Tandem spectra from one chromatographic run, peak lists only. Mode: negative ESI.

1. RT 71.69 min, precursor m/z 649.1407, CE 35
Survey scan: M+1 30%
606.130(1000);
613.462(59);
404.208(48);
620.813(47);
604.412(43);
577.240(29);
592.900(21);
567.493(20)

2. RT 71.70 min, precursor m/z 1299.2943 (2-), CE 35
605.270(1000);
1163.140(155);
876.312(94);
1182.995(63);
1254.508(62);
413.054(62);
1280.448(58);
1028.688(51);
1010.319(47);
1210.875(43)

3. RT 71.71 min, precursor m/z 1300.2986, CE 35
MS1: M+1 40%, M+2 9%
605.246(1000);
648.742(92);
1254.878(63);
606.314(35);
1210.694(33);
1077.433(23);
544.998(22)

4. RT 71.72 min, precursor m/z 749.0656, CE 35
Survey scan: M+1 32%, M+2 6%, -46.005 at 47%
702.981(1000);
663.160(77);
705.058(75);
606.321(71);
703.775(56);
607.189(38);
727.134(31);
731.236(25);
712.748(21)

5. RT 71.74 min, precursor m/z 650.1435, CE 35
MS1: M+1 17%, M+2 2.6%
606.377(1000);
605.696(529);
604.148(376);
629.611(138);
291.129(128);
465.499(116);
595.456(104);
515.067(60);
621.069(56);
614.321(47);
562.272(39);
551.926(39);
631.188(35);
429.432(32)

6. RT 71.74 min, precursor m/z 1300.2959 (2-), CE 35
605.322(1000);
1277.627(899);
1210.788(258);
1106.668(230);
606.133(187)

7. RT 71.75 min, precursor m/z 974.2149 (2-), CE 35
686.205(1000);
885.255(799);
651.529(531);
886.390(508);
955.285(505);
954.053(441);
956.860(397);
936.892(352);
372.290(330);
650.197(311);
807.162(272);
431.553(269);
590.633(240);
817.407(219)

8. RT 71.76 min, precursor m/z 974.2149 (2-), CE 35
930.253(1000);
636.138(776);
588.694(524);
701.686(502);
766.809(450);
777.095(422);
799.461(379);
931.560(369);
838.332(324);
372.407(323);
1299.797(319);
915.088(302);
709.362(299);
840.200(260)

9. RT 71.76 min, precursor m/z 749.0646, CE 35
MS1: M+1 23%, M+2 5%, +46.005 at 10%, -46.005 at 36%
703.799(1000);
702.707(489);
730.123(354);
704.771(240);
495.351(141);
733.738(129);
694.501(129);
651.643(120);
512.561(116);
705.596(99);
547.041(98);
470.408(94);
712.436(93);
397.305(91)

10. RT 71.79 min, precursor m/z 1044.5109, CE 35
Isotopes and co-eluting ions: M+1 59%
308.169(1000);
1026.268(326);
985.687(217);
786.061(216);
1000.539(191);
720.472(149);
306.185(146);
982.314(114);
814.185(101);
997.875(93);
721.328(81);
945.781(77);
1020.857(77);
981.309(62)

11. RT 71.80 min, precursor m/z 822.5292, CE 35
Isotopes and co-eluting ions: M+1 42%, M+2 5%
762.488(1000);
562.511(26);
658.055(25)

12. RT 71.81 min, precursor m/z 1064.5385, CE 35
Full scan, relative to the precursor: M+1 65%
1046.432(1000);
308.219(625);
729.661(321);
1020.539(312);
1002.557(300);
307.280(259);
1048.463(182);
935.271(159);
1017.723(151);
984.445(125);
701.502(125);
669.062(121);
1007.097(121);
918.488(120)

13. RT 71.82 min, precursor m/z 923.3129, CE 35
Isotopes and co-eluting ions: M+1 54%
907.039(1000);
729.451(715);
877.293(690);
749.199(433);
748.393(398);
783.232(271);
881.114(224);
730.973(218);
519.244(207);
728.418(198);
465.371(161);
550.912(121);
339.136(88);
712.585(86)

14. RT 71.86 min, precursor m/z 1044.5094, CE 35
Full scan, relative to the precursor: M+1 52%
308.173(1000);
721.643(899);
1026.558(784);
1015.863(407);
982.537(382);
944.970(348);
670.392(329);
985.360(300);
923.396(241);
740.805(159);
720.623(158);
575.424(151);
956.682(115);
306.292(107)

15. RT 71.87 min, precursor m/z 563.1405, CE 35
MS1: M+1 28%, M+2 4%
269.138(1000);
431.095(218);
443.023(57);
311.113(31);
502.360(30)

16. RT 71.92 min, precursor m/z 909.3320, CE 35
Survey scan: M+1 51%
861.234(1000);
891.279(996);
713.313(964);
767.270(385);
873.393(257);
727.140(221);
712.230(173);
733.442(145);
732.802(41);
715.482(39);
711.331(37);
819.350(31);
843.437(28);
503.154(22)

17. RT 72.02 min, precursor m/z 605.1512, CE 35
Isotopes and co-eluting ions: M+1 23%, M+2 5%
269.085(1000);
563.213(646);
545.325(348);
473.245(344);
443.141(55);
311.093(43)

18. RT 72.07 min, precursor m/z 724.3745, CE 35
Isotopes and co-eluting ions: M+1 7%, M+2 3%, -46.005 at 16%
678.364(1000);
464.398(253);
704.744(180);
393.191(140);
677.274(133);
446.083(126);
400.325(122);
416.316(120);
302.262(104);
706.154(86);
707.700(86);
676.371(81);
344.118(81);
656.578(77)

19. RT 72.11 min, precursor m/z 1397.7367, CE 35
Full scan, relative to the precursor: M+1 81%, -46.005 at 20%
1335.497(1000);
957.530(156);
779.052(156)

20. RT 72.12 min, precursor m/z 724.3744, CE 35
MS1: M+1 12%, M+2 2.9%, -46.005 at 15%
678.357(1000);
677.729(554);
463.960(275);
446.075(219);
680.287(178);
704.760(110);
562.135(106);
454.446(87);
398.406(87);
637.438(66);
576.911(63);
590.834(59);
703.664(55);
400.099(55)

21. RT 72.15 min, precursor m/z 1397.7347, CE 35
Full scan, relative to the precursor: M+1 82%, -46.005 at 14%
1367.603(1000);
796.206(770);
1137.443(484);
1325.315(403)

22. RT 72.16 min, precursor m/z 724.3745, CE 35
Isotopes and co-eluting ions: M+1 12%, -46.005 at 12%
678.178(1000);
446.095(240);
703.700(148);
707.321(116);
398.279(109);
676.016(103);
464.304(73);
301.836(68);
600.155(62);
399.027(59);
394.208(44);
706.289(41);
580.462(39);
267.089(38)

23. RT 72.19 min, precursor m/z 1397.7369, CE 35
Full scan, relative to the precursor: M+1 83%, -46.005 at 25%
1368.073(1000);
467.331(459)

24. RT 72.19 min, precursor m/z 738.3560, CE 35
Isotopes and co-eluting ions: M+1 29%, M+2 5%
402.257(1000);
401.268(583);
696.443(391);
691.675(291);
720.449(102);
605.521(74);
630.825(67);
444.136(66);
695.508(63);
474.367(59);
653.961(54);
729.401(47);
719.322(45);
539.387(44)

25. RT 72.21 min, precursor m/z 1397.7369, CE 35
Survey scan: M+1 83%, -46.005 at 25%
1368.528(1000);
1107.656(176)

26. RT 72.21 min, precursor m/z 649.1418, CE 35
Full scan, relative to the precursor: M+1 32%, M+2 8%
605.295(1000);
397.129(50);
589.207(43);
603.222(38);
355.279(28);
630.881(25);
559.241(24);
203.142(23)

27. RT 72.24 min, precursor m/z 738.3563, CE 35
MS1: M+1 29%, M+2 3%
402.310(1000);
401.224(641);
696.366(236);
719.773(172);
678.366(141);
282.120(132);
606.397(121);
643.235(102);
697.244(83);
676.235(68);
307.159(65);
510.036(62);
718.614(53);
605.435(49)

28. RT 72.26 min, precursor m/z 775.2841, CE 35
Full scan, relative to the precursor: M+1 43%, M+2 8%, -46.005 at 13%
729.575(1000);
539.596(26);
728.236(25);
683.532(25)

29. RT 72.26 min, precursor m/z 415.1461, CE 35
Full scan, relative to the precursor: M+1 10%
253.138(1000);
178.936(653);
235.132(636);
396.767(441);
305.237(302);
287.241(281);
397.454(280);
142.953(203);
221.116(174);
279.098(139);
399.310(108);
371.291(90);
161.095(87);
379.077(86)

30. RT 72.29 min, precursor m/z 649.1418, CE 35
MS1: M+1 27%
605.343(1000);
604.732(72);
575.088(29);
631.716(23);
629.412(20)

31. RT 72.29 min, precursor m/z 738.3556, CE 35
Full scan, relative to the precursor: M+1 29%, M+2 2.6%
402.290(1000);
401.291(920);
696.213(419);
678.290(190);
444.218(168);
279.324(103);
606.142(99);
666.099(72);
281.916(62);
719.570(61);
474.265(57);
403.069(51);
555.282(46);
443.066(40)

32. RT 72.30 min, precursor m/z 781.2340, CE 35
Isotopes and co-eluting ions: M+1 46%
737.077(1000);
720.999(251);
763.528(175);
681.043(151);
562.157(143);
760.992(143);
575.141(141);
762.797(127);
450.108(127);
481.045(126);
538.638(111);
703.129(111);
749.468(110);
292.986(105)

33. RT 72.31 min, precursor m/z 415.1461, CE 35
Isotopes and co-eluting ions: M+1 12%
397.222(1000);
253.193(904);
178.952(493);
235.103(415);
263.070(399);
287.334(362);
399.337(336);
143.096(327);
371.216(325);
396.175(281);
305.241(261);
325.254(213);
341.227(206);
384.466(166)

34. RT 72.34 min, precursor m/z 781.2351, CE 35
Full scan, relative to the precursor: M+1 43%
737.240(1000);
763.280(469);
315.107(153);
698.429(127);
734.256(113);
721.332(97);
463.326(86);
438.998(81);
380.966(78);
744.768(76);
407.170(75);
692.276(74);
748.681(68);
455.687(67)

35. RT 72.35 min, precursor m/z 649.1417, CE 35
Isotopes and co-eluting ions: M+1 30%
606.266(1000);
612.452(121);
616.069(66);
590.568(63);
467.229(62);
526.103(51);
587.996(45);
632.240(45);
520.087(37);
483.447(31);
463.659(29);
604.392(27);
318.208(26);
428.208(26)

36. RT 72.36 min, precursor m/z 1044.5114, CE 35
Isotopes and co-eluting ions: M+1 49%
1026.422(1000);
308.171(484);
770.350(460);
984.220(426);
1000.416(337);
942.096(323);
927.918(196);
564.286(195);
679.065(180);
879.694(141);
771.592(117);
721.474(109);
972.656(69)

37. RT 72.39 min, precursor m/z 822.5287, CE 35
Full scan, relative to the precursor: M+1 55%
762.485(1000);
761.785(50);
794.230(28);
799.284(27);
786.670(24);
778.622(22);
753.376(21)

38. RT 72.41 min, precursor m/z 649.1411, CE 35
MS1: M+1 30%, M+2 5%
606.236(1000);
632.260(213);
603.855(199);
604.839(163);
631.415(151);
592.973(126);
600.474(122);
581.497(89);
562.331(89);
564.123(74);
524.284(71);
446.124(69);
397.294(69);
413.944(55)

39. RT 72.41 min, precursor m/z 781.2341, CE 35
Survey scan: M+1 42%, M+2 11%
737.102(1000);
763.472(366);
735.356(191);
720.512(154);
549.156(138);
709.690(115);
754.863(106);
743.477(103);
761.097(98);
746.313(98);
634.229(90);
703.390(90);
692.828(89);
739.105(87)

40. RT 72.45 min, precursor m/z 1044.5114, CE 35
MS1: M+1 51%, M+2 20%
307.948(1000);
306.196(441);
983.338(315);
695.742(285);
723.841(237);
463.182(194);
998.298(181);
982.521(160);
1025.986(160);
713.364(159);
598.034(149);
971.102(117);
1027.997(117);
527.448(95)

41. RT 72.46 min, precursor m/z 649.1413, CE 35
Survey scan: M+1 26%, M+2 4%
606.252(1000);
605.465(307);
604.578(236);
632.330(157);
432.167(125);
628.894(112);
255.258(98);
405.377(96);
473.678(94);
319.179(92);
623.007(92);
309.153(92);
603.697(88);
566.458(87)

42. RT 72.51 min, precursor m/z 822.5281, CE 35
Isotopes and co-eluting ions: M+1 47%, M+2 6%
762.383(1000);
776.656(30);
277.312(29);
502.855(25)

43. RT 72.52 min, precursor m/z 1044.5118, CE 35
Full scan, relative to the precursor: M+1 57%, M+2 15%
308.288(1000);
306.195(217);
982.294(213);
947.735(157);
1026.586(128);
985.527(119);
894.615(119);
547.475(90);
962.208(85);
1016.650(80);
1025.967(57);
495.351(56);
336.342(52)

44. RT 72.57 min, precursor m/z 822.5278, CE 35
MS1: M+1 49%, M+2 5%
763.546(1000);
762.687(138);
742.247(105);
779.076(76);
587.331(65);
777.761(57);
766.493(47);
804.975(47);
780.149(35);
777.059(24);
726.932(24);
660.473(24)

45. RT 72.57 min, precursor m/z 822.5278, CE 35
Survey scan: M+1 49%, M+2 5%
764.597(1000);
763.972(254);
806.550(43);
762.449(38);
801.380(34);
756.001(31);
587.465(20)

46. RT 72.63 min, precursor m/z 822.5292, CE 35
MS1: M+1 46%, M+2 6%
764.457(1000);
704.660(33);
788.338(32);
493.879(27);
778.472(24)

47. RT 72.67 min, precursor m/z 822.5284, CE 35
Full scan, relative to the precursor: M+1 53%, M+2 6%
763.348(1000);
277.293(62);
764.370(47);
719.065(38);
805.489(36);
567.204(24);
618.631(23);
777.970(22);
747.221(20)

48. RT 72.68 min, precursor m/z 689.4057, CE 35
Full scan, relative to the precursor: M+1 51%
580.967(1000);
642.949(635);
645.171(492);
605.250(461);
650.935(242);
649.356(237);
267.190(232);
438.714(157);
582.189(157);
599.235(141);
658.797(126);
421.249(126);
560.810(126);
625.685(126)

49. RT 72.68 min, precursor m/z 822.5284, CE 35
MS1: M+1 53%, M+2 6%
764.416(1000);
788.466(47);
355.046(23);
586.078(20);
737.375(20)

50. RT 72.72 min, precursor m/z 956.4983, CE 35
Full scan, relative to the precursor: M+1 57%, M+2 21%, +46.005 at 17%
869.467(1000);
938.425(722);
851.453(544);
912.297(475);
327.234(342);
825.510(239);
545.212(211);
563.348(96);
310.251(94);
589.463(90);
290.993(84);
309.237(52);
546.371(40);
353.204(37)

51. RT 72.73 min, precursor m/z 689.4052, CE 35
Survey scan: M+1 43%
642.972(1000);
580.926(979);
645.191(637);
657.152(635);
671.374(469);
561.229(400);
513.727(352);
539.675(349);
517.036(282);
629.668(270);
672.174(268);
495.270(235);
604.995(228);
641.417(222)

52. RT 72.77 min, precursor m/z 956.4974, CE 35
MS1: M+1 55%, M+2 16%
869.561(1000);
938.436(837);
851.374(486);
327.323(417);
912.346(237);
825.487(184);
563.377(147);
545.215(126);
868.950(122);
589.350(111);
310.215(62);
895.461(60);
693.956(38);
546.206(36)

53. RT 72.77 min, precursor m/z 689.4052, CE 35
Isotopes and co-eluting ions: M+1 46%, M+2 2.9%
645.146(1000);
581.315(680);
625.614(594);
657.203(412);
642.964(373);
201.169(285);
643.569(285);
614.969(281);
433.131(269);
652.051(240);
431.244(213);
488.250(202);
607.078(176);
605.158(161)

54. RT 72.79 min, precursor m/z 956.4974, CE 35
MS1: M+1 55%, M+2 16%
870.300(1000);
939.488(788);
852.442(575);
913.408(283);
327.238(157);
826.519(138);
310.132(94);
851.180(85);
328.249(85);
564.139(78);
311.013(77);
545.438(75);
589.302(59);
695.438(46)

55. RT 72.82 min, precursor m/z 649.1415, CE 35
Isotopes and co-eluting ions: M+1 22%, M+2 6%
605.184(1000);
602.919(28);
607.292(25)

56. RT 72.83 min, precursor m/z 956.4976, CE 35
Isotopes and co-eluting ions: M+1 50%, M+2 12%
938.328(1000);
869.468(856);
851.516(644);
327.107(385);
912.471(339);
825.430(246);
545.195(132);
868.754(128);
895.568(101);
353.053(91);
563.409(74);
310.293(66);
589.252(59);
835.464(58)

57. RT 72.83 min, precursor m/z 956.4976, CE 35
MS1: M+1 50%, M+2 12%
870.430(1000);
939.505(632);
852.403(477);
327.181(406);
546.253(298);
913.615(267);
328.297(128);
545.468(123);
938.894(109);
826.440(103);
547.296(84);
896.419(81);
869.278(73);
353.198(67)

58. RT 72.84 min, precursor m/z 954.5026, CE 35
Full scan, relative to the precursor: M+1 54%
867.435(1000);
849.457(761);
936.405(628);
325.210(385);
910.250(268);
543.218(162);
823.418(121);
307.284(108);
308.269(91);
561.107(70);
740.410(67);
892.177(58);
544.186(58);
475.130(48)

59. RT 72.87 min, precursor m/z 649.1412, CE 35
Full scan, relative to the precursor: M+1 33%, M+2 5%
605.235(1000);
589.084(32);
569.214(29);
323.256(27);
397.250(26);
613.509(25);
565.284(22);
631.260(20)

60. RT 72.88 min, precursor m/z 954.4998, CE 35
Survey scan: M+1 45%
936.425(1000);
867.343(912);
849.368(604);
325.227(406);
910.363(275);
543.433(219);
587.344(173);
561.183(139);
367.135(77);
892.747(57);
692.242(53);
613.615(43);
450.905(42);
306.966(40)

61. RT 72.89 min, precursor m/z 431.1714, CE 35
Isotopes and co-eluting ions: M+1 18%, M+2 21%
269.023(1000);
385.388(199);
169.158(94);
311.121(91);
280.903(84);
412.236(81);
413.425(79);
299.078(55);
388.425(44);
261.107(44);
415.100(39);
271.234(31);
403.456(31);
343.180(30)

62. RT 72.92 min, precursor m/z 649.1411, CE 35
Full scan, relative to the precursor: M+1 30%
605.197(1000);
613.139(49);
631.112(48);
602.502(29);
575.691(23)

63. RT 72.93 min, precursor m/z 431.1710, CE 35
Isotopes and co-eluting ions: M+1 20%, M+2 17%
269.181(1000);
385.176(327);
412.283(247);
281.052(165);
267.978(158);
413.198(113);
169.026(112);
387.328(105);
371.148(67);
345.255(56);
372.261(55);
386.129(55);
356.923(50);
391.189(50)

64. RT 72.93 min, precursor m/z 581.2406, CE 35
537.245(1000);
493.425(329);
535.064(23)

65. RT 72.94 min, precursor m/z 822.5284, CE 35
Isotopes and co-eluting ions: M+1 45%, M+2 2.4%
763.505(1000);
779.248(89);
800.572(88);
762.681(82);
805.028(75);
805.759(53);
492.211(47);
517.095(43);
717.235(39);
395.140(37);
705.282(33);
759.228(32);
602.983(27);
803.778(27)

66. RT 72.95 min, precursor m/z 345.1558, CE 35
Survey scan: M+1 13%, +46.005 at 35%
183.086(1000);
161.022(735);
327.271(385);
280.944(274);
301.177(231);
112.997(127);
201.223(93);
285.270(89);
257.153(77);
273.269(72);
269.323(60);
329.021(51);
159.046(49);
142.967(48)

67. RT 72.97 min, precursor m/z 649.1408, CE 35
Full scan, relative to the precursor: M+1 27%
606.279(1000);
604.558(101);
603.804(43);
632.088(31);
619.532(29);
630.152(23);
581.910(21)

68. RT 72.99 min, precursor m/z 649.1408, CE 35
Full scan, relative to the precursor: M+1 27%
607.278(1000);
604.438(195);
633.328(128);
584.552(98);
615.054(70);
589.321(66);
570.416(55);
631.229(40);
642.047(39);
616.181(34);
489.568(34);
605.412(32);
275.132(28);
571.712(27)

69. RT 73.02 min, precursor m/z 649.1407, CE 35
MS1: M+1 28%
606.098(1000);
604.084(108);
631.409(54);
614.352(54);
604.689(53);
486.117(40);
628.003(35);
309.372(26);
516.298(24);
549.513(23);
597.431(23);
562.454(21)

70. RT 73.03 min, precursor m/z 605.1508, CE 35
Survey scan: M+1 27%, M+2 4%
564.145(1000);
270.053(962);
269.034(800);
546.160(513);
474.316(297);
473.166(132);
563.044(123);
312.337(50);
444.312(44);
515.655(37);
565.103(26);
529.446(25);
569.874(25);
401.238(22)

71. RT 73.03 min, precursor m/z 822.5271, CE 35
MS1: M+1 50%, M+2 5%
762.442(1000)

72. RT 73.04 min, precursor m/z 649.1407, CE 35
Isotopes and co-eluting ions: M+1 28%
607.388(1000);
604.441(831);
633.325(566);
605.272(427);
606.752(303);
630.826(285);
357.232(228);
489.239(196);
549.264(167);
397.180(146);
519.516(133);
614.991(120);
632.246(113);
481.864(103)

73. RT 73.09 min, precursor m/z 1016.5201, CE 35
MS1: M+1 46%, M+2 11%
308.122(1000);
954.454(298);
307.149(159);
998.690(143);
971.961(138);
979.983(135);
828.182(113);
892.152(94);
887.799(66);
782.795(60);
808.423(58);
683.070(55);
885.363(43);
998.080(40)

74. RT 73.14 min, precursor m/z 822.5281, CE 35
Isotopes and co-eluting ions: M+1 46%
762.410(1000);
784.620(22)

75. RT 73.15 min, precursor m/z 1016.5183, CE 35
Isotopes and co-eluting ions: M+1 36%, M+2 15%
308.121(1000);
998.169(169);
999.604(139);
885.441(104);
564.108(89);
790.286(85);
307.017(81);
730.253(80);
969.942(78);
354.244(66);
306.301(55);
948.451(53);
887.872(47);
928.922(37)

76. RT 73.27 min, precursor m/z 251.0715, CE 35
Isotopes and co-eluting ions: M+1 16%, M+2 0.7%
223.029(1000);
207.051(732);
206.013(446);
222.102(394);
208.116(373);
149.061(148);
209.005(116);
192.922(111);
224.133(98);
233.145(84)

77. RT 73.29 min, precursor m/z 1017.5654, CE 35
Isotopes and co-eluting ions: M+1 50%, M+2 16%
1002.140(1000);
973.664(615);
954.564(397);
955.786(371);
308.368(343);
692.337(243);
981.148(243);
887.111(204);
629.681(166);
778.982(166);
531.182(142);
551.416(140);
930.512(140);
878.598(128)

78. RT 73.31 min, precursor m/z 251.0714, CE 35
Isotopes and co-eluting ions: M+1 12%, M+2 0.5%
222.261(1000);
223.178(845);
208.083(642);
207.206(611);
206.238(553);
209.030(261);
180.984(247);
232.165(131);
179.037(123);
232.991(97)

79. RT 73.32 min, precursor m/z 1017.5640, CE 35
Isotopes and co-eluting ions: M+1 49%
1000.644(1000);
955.541(857);
766.583(698);
959.970(564);
680.887(548);
886.276(519);
921.248(485);
999.441(403);
779.823(371);
929.814(324);
767.584(322);
824.968(262);
915.272(258);
972.251(258)

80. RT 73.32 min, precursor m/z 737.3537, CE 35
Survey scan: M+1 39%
251.073(1000);
677.623(191);
693.075(64);
639.274(63);
695.467(63);
485.160(62);
585.024(59);
486.334(57);
586.878(57);
473.153(51);
718.581(44);
716.923(36);
691.003(35);
251.765(33)

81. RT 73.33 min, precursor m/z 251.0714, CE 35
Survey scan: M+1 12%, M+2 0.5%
223.101(1000);
207.176(866);
222.154(646);
208.235(553);
209.195(154);
206.255(148)

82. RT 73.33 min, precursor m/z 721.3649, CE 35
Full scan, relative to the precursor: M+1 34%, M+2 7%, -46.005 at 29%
675.100(1000);
397.181(198);
415.208(52);
469.440(22)

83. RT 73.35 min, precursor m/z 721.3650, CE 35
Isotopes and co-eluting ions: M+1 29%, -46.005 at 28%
675.175(1000);
397.121(143);
470.497(35);
415.125(27)

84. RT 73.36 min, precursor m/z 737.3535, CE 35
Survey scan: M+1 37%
251.101(1000);
279.146(47);
677.437(46);
719.653(46);
707.088(45);
714.742(39);
706.352(35);
467.047(32);
718.234(31);
484.004(27);
269.192(24);
478.279(23);
692.543(23)

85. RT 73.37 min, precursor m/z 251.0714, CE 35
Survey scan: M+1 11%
223.085(1000);
207.200(897);
208.139(794);
222.021(652);
209.136(200);
224.101(132);
179.147(116);
206.035(116)

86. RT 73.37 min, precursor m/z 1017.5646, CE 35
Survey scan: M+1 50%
868.544(1000);
913.369(411);
808.318(352);
1000.707(263);
794.386(234);
973.347(205);
855.245(192);
504.201(175);
998.808(145);
870.251(134);
873.681(131);
512.191(117)

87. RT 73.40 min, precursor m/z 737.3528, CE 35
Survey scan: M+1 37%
251.092(1000);
485.404(45);
695.343(35);
677.092(33);
587.261(23);
605.431(23)

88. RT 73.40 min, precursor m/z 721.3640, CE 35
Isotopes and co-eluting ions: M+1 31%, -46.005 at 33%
675.208(1000);
397.208(166);
415.253(30);
469.338(20)

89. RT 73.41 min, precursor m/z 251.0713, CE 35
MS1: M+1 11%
223.100(1000);
207.139(640);
208.169(539);
224.205(397);
222.002(317);
209.077(142);
206.023(101);
149.011(78);
181.144(55);
194.210(51)

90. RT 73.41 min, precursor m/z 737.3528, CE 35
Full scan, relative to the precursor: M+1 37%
251.058(1000);
252.136(620);
720.516(396);
691.611(353);
476.113(279);
696.456(259);
678.325(254);
650.319(198);
595.458(192);
692.232(176);
630.958(158);
605.989(152);
670.122(138);
664.954(138)

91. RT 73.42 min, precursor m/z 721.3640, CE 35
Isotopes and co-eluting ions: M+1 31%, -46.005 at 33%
676.244(1000);
675.379(559);
469.365(168);
390.966(111);
397.070(89);
470.477(78);
704.120(72);
705.001(55);
398.160(55);
681.176(43);
415.252(36);
416.184(36);
484.440(33);
570.283(32)

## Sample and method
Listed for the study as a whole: Petroselinum crispum, blank sample
Instrument: LTQ-FT (Thermo Fisher Scientific)
Run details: tissue: shoot; cultivar: Paramount; organism: Petroselinum crispum; treatment: greenhouse grown, 34S labeled
Dataset: LC-MS analysis of parsley
